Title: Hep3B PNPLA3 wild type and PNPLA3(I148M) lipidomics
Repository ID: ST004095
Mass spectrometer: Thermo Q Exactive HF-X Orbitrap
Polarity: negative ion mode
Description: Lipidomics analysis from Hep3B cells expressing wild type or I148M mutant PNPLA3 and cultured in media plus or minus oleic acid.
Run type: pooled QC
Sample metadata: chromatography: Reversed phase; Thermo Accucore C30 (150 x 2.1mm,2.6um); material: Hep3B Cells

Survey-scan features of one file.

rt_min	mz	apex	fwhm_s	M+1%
16.90	314.112	5.5e4	69	-
16.91	809.640	1.1e5	6	56
16.91	1058.752	6.7e4	11	42
16.91	203.941	5.1e4	26	-
16.93	839.619	5.3e4	31	-
16.95	824.619	7.9e4	10	-
16.95	962.608	6.9e4	6	50
16.95	728.642	4.4e4	8	47
16.96	1057.749	1.1e5	11	-
16.96	796.629	6.1e4	8	-
16.96	782.613	5.8e4	7	-
16.98	748.608	2.8e5	5	51
16.98	680.620	2.6e5	5	46
16.98	1083.763	1.9e5	10	78
16.98	894.620	1.7e5	7	54
16.98	1194.810	1.6e5	8	77
16.98	520.910	1.4e5	50	-
16.98	697.611	4.0e4	4	-
16.99	706.636	1.8e5	6	55
16.99	774.624	1.5e5	6	63
16.99	696.611	3.8e4	7	-
17.01	385.939	4.6e4	29	-
17.01	844.646	4.0e4	22	-
17.01	248.887	3.8e4	21	-
17.04	843.593	1.2e5	41	-
17.04	778.638	6.0e4	19	-
17.04	861.593	5.0e4	22	-
17.04	1097.860	4.2e4	33	-
17.05	847.663	2.5e5	4	81
17.05	873.677	2.3e5	5	50
17.05	970.667	7.7e4	5	78
17.05	1060.649	5.6e4	4	76
17.05	942.620	4.5e4	7	64
17.05	795.588	4.4e4	19	-
17.07	810.683	3.5e5	5	56
17.07	992.663	1.5e5	6	80
17.07	920.676	5.6e4	24	74
17.08	214.456	1.0e5	8	-
17.10	1411.903	1.7e5	6	91
17.10	766.617	1.6e5	5	62
